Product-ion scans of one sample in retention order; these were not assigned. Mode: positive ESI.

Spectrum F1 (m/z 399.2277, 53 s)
'70.032': 21 | '86.065': 31 | '110.043': 13 | '112.059': 14 | '115.059': 10 | '116.044': 32 | '127.061': 14 | '155.059': 14 | '158.070': 65 | '175.098': 54 | '183.128': 11 | '197.110': 79 | '198.112': 11 | '399.228': 100

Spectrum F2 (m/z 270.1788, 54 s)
'84.049': 6 | '86.065': 8 | '98.031': 29 | '110.040': 7 | '113.080': 11 | '138.103': 12 | '141.078': 18 | '166.101': 13 | '183.129': 86 | '184.133': 8 | '211.126': 100 | '212.130': 8 | '253.151': 6 | '270.178': 13

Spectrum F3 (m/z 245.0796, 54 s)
'70.031': 3 | '84.013': 6 | '84.049': 6 | '86.029': 9 | '110.043': 4 | '120.054': 4 | '130.040': 3 | '141.042': 74 | '142.044': 5 | '144.057': 4 | '158.038': 4 | '169.076': 16 | '197.073': 100 | '198.076': 8

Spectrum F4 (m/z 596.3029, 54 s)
'70.032': 11 | '127.061': 52 | '155.059': 85 | '156.060': 10 | '169.112': 9 | '189.067': 60 | '236.124': 14 | '286.127': 100 | '287.130': 19 | '311.159': 12 | '343.151': 34 | '380.221': 10 | '408.219': 10 | '596.303': 42

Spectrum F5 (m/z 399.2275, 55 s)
'70.032': 17 | '86.065': 29 | '110.043': 11 | '112.059': 14 | '115.059': 11 | '116.044': 34 | '155.059': 10 | '158.070': 66 | '175.098': 55 | '183.129': 10 | '197.109': 75 | '198.112': 9 | '271.163': 9 | '399.228': 100

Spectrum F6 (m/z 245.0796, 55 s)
'70.032': 3 | '84.013': 5 | '84.049': 5 | '86.029': 8 | '110.044': 4 | '120.054': 4 | '130.039': 3 | '141.042': 62 | '142.044': 4 | '144.056': 3 | '158.037': 4 | '169.076': 15 | '197.073': 100 | '198.077': 5

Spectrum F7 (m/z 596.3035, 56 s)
'70.031': 10 | '127.061': 60 | '129.077': 9 | '155.059': 90 | '156.060': 10 | '169.113': 10 | '189.067': 60 | '236.123': 13 | '286.127': 100 | '287.130': 17 | '311.160': 10 | '343.151': 33 | '408.217': 11 | '596.303': 42

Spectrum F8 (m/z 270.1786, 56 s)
'70.032': 9 | '84.049': 9 | '86.065': 8 | '98.031': 34 | '110.042': 13 | '113.080': 11 | '138.103': 12 | '141.078': 19 | '166.101': 17 | '183.129': 82 | '184.132': 7 | '211.126': 100 | '212.129': 9 | '270.179': 12

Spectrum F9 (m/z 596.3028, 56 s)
'70.031': 14 | '127.061': 62 | '155.059': 100 | '156.061': 12 | '169.113': 12 | '189.067': 64 | '236.123': 12 | '286.127': 98 | '287.130': 16 | '311.160': 13 | '343.151': 31 | '380.222': 9 | '408.217': 10 | '596.304': 40

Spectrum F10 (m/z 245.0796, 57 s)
'70.032': 3 | '84.013': 5 | '84.049': 5 | '86.029': 9 | '110.043': 5 | '120.054': 3 | '130.040': 3 | '141.042': 59 | '142.044': 3 | '144.057': 2 | '151.063': 3 | '169.075': 12 | '197.073': 100 | '198.076': 7

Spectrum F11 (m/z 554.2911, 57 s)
'70.032': 14 | '127.061': 55 | '129.077': 13 | '155.059': 100 | '156.060': 12 | '169.076': 19 | '169.112': 12 | '226.102': 31 | '236.123': 13 | '244.114': 61 | '301.139': 48 | '302.143': 9 | '311.160': 12 | '554.292': 23

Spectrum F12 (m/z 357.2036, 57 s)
'70.032': 34 | '84.049': 14 | '86.065': 26 | '110.044': 21 | '120.054': 12 | '127.061': 68 | '129.077': 26 | '141.078': 11 | '155.059': 54 | '163.017': 17 | '173.070': 11 | '187.088': 100 | '188.091': 11 | '244.114': 34

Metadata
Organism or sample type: Paenibacillus
Acquired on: impact HD
Sample: treatment: coffee extract; time: 48 h; medium: Nutrient Broth; material: bacterial culture extract
Title: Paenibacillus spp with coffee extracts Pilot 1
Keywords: Paenibacillus, Coffee
